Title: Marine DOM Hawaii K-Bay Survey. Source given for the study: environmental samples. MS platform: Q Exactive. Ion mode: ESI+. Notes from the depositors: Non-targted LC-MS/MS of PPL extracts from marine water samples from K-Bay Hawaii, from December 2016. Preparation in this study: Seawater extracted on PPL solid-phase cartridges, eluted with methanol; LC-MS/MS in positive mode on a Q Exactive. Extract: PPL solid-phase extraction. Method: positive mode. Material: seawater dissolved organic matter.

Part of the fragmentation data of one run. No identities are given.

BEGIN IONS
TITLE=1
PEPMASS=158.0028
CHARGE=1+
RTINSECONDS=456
125.003 100
106.992 45
97.008 43
78.997 10
128.951 5
146.961 3
148.018 3
135.945 3
END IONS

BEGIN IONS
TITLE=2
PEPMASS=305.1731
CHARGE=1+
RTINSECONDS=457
305.172 100
177.127 12
287.164 11
159.117 9
181.086 9
259.169 8
245.154 4
269.154 4
107.086 3
265.140 3
241.159 3
199.148 3
105.070 3
83.049 3
263.987 3
93.070 3
151.075 3
121.101 3
109.065 2
203.107 2
123.081 2
149.097 2
END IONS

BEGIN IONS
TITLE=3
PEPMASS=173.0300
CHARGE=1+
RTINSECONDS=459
150.014 100
122.019 62
132.004 21
99.003 11
151.018 4
173.030 3
97.008 2
104.009 2
END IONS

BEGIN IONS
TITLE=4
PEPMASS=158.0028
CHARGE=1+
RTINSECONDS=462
125.003 100
106.992 44
97.008 41
78.997 10
128.951 5
146.961 4
148.018 3
135.945 3
END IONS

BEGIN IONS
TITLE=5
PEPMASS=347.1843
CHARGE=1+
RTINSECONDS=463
347.182 100
329.174 23
283.168 12
119.085 11
311.163 10
301.178 9
81.070 9
133.101 9
107.086 8
213.126 8
80.948 8
269.152 8
255.173 8
177.091 7
259.170 7
227.144 7
83.049 7
105.070 7
271.130 7
301.145 6
241.160 6
199.112 6
END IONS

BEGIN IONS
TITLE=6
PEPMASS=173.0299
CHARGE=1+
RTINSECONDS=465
150.014 100
122.019 60
132.004 20
99.003 11
151.018 4
173.030 3
104.009 2
97.008 2
END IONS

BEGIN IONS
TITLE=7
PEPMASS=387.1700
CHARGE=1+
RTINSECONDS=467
387.175 100
346.898 8
364.914 7
121.101 4
347.184 4
109.065 4
183.119 4
109.102 4
148.145 3
95.085 3
133.086 3
105.070 3
89.060 3
123.080 3
END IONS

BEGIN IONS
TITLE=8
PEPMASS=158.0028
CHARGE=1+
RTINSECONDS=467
125.003 100
106.992 45
97.008 42
78.997 9
128.951 5
146.961 4
148.019 3
135.945 3
END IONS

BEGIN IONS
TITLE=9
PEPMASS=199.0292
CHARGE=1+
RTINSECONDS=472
125.003 100
158.003 53
106.992 50
176.013 29
128.951 20
97.008 16
146.961 14
158.961 8
135.945 7
153.956 5
78.997 4
88.969 4
176.981 3
159.007 2
125.961 2
148.019 2
END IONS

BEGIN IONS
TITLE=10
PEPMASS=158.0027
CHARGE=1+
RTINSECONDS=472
125.003 100
106.992 44
97.008 42
78.997 10
128.951 5
146.961 3
148.018 3
135.945 2
158.003 2
END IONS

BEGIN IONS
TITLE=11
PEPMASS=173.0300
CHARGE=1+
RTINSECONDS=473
150.014 100
122.019 62
132.004 22
99.003 11
151.018 5
173.030 3
97.008 2
END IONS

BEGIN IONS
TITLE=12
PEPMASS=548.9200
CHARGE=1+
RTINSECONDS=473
127.039 100
145.050 68
87.008 14
207.069 10
128.043 9
146.053 8
249.079 5
END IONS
